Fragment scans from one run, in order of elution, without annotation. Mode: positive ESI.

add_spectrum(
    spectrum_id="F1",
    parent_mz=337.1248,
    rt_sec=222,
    mz=[115.128, 143.026, 189.017, 190.040, 193.103, 203.133, 205.071, 206.122, 221.083, 231.060, 236.032, 249.044, 263.077, 267.043, 268.048, 305.052, 308.222, 316.277, 317.060, 317.978, 319.159, 320.175],
    RelativeIntensity=[3, 30, 69, 8, 2, 3, 100, 9, 13, 24, 3, 33, 3, 87, 9, 3, 2, 3, 5, 5, 9, 8]
)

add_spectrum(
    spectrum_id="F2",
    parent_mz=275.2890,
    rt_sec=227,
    mz=[141.090, 157.057, 164.084, 165.070, 182.059, 183.120, 200.049, 200.249, 207.091, 208.075, 213.013, 215.060, 225.081, 232.176, 239.959, 243.040, 244.004, 252.854, 256.078, 257.035, 258.035, 259.210],
    RelativeIntensity=[17, 6, 12, 17, 34, 8, 29, 13, 21, 13, 9, 10, 36, 8, 10, 100, 9, 6, 13, 11, 21, 9]
)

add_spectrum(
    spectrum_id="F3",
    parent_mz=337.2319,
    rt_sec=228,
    mz=[115.102, 143.068, 189.067, 190.051, 203.080, 205.088, 206.009, 221.051, 222.099, 226.077, 231.012, 232.092, 249.051, 250.069, 263.100, 265.213, 267.046, 267.996, 308.772, 318.133, 319.039, 320.105],
    RelativeIntensity=[6, 20, 63, 4, 5, 100, 7, 12, 5, 3, 29, 6, 26, 3, 2, 3, 80, 8, 3, 8, 5, 7]
)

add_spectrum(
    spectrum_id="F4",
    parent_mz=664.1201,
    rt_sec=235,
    mz=[345.959, 346.958, 347.994, 362.076, 380.805, 389.929, 391.077, 391.959, 392.950, 393.950, 495.275, 551.235, 598.984, 600.037, 601.066, 602.097, 607.305, 608.349, 645.190, 646.173, 647.189, 662.300],
    RelativeIntensity=[7, 2, 3, 3, 2, 3, 2, 100, 15, 37, 2, 3, 2, 2, 2, 2, 9, 5, 2, 2, 2, 4]
)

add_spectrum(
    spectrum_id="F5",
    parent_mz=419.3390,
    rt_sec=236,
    mz=[253.037, 274.079, 276.040, 292.141, 304.994, 312.036, 342.112, 355.968, 370.120, 370.972, 372.992, 383.013, 385.994, 386.994, 388.075, 389.070, 390.195, 396.401, 400.016, 401.100, 402.138, 402.996],
    RelativeIntensity=[5, 12, 5, 10, 7, 8, 8, 6, 7, 5, 9, 10, 5, 8, 9, 5, 12, 5, 17, 100, 30, 8]
)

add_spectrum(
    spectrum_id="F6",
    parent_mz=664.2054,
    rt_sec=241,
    mz=[391.967, 392.929, 393.956, 495.280, 498.040, 551.266, 552.021, 552.308, 564.117, 599.971, 601.069, 607.316, 608.302, 609.382, 617.993, 618.993, 644.575, 645.077, 645.925, 646.165, 647.074, 662.328],
    RelativeIntensity=[46, 12, 22, 18, 10, 81, 12, 15, 9, 12, 24, 100, 56, 13, 20, 10, 11, 26, 29, 21, 26, 39]
)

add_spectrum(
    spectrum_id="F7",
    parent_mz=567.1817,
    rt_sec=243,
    mz=[295.014, 321.997, 330.087, 455.181, 480.999, 488.031, 492.036, 503.080, 504.020, 505.118, 506.212, 520.021, 521.055, 522.104, 525.142, 530.959, 533.132, 545.741, 547.997, 549.051, 550.061, 551.042],
    RelativeIntensity=[21, 17, 14, 33, 15, 15, 15, 39, 16, 43, 15, 17, 18, 22, 15, 17, 15, 16, 27, 66, 100, 57]
)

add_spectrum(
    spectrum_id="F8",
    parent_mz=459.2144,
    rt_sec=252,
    mz=[178.110, 267.114, 283.176, 310.127, 313.997, 316.038, 318.964, 338.148, 386.084, 395.048, 414.039, 415.139, 416.083, 427.099, 428.060, 430.019, 440.057, 441.127, 442.061, 442.372, 443.050, 453.217],
    RelativeIntensity=[18, 22, 20, 21, 21, 22, 17, 22, 19, 23, 44, 38, 30, 23, 24, 27, 100, 87, 77, 16, 70, 19]
)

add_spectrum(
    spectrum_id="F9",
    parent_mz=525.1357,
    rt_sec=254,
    mz=[286.945, 289.030, 392.084, 436.083, 441.177, 450.001, 454.050, 455.175, 459.037, 460.142, 460.998, 462.092, 478.005, 481.231, 486.432, 493.159, 505.107, 506.064, 506.204, 507.132, 508.075, 508.997],
    RelativeIntensity=[19, 20, 21, 25, 24, 17, 54, 27, 21, 23, 38, 21, 15, 45, 16, 27, 38, 100, 16, 40, 40, 19]
)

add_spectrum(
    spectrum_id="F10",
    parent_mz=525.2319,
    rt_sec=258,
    mz=[289.077, 311.092, 436.096, 437.125, 438.127, 454.063, 461.165, 477.137, 478.025, 480.146, 481.181, 482.102, 483.105, 489.083, 492.165, 494.076, 496.171, 497.162, 506.030, 507.083, 508.044, 509.097],
    RelativeIntensity=[16, 19, 43, 13, 15, 19, 26, 13, 25, 20, 23, 100, 32, 13, 12, 17, 53, 19, 55, 55, 36, 25]
)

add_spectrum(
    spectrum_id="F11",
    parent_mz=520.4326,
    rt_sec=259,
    mz=[265.092, 285.087, 286.040, 297.210, 360.114, 376.079, 393.042, 415.168, 457.076, 459.205, 460.167, 474.103, 478.042, 486.094, 488.012, 489.090, 490.023, 501.066, 502.099, 503.200, 504.173, 505.255],
    RelativeIntensity=[4, 4, 3, 3, 3, 3, 3, 7, 3, 4, 3, 5, 2, 4, 3, 3, 3, 14, 12, 100, 27, 4]
)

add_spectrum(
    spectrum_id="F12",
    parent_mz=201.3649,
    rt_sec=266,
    mz=[101.112, 115.008, 119.154, 131.115, 132.051, 133.134, 144.842, 145.067, 145.960, 156.990, 158.178, 158.937, 159.117, 159.919, 169.077, 170.970, 172.067, 173.096, 176.944, 182.042],
    RelativeIntensity=[6, 13, 13, 26, 5, 24, 14, 71, 6, 19, 11, 100, 23, 10, 51, 7, 10, 57, 20, 37]
)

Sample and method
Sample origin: Fungi
Acquired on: amaZon X
Preparation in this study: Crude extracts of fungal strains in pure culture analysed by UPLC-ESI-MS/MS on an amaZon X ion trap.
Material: crude extract of pure fungal culture
Method: UPLC-ESI-MS/MS, amaZon X
Setting: root endosphere isolate
Title: Metabolomics-based chemotaxonomy of root endophytic fungi - UPLC-ESI-MS/MS dataset
Keywords: Endophytes, Fungi
Accession: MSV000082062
